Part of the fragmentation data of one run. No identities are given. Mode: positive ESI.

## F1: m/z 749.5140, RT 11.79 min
277.218 84
625.385 59
669.425 178
746.559 95
749.520 999

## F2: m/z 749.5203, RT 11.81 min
226.951 43
407.202 46
581.369 45
625.403 43
669.419 90
747.560 34
749.519 999

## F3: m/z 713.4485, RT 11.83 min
669.409 15
711.439 14
713.447 999

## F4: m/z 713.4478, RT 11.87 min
158.966 30
713.446 999

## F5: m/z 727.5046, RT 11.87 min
216.916 43
226.950 56
254.213 69
277.217 53
407.201 51
581.363 58
625.403 59
669.412 74
685.434 149
686.441 74
713.440 41
727.506 999

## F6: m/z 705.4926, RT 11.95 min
226.950 79
277.219 53
355.071 64
356.071 93
581.372 62
625.389 137
705.490 999

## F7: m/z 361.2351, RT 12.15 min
90.976 999
158.964 503
226.951 337
361.235 810

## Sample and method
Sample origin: Homo sapiens
Acquired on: maXis
Preparation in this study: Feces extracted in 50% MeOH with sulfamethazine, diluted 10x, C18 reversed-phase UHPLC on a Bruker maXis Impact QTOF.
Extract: 50% methanol
Clinical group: HIV infection with opioid and methamphetamine addiction
Material: feces
Method: C18 RP-UHPLC, Bruker maXis Impact
Treatment: with buffer
Project: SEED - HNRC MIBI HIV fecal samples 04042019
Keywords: CMI, SEED, HIV, fecal, Human
MassIVE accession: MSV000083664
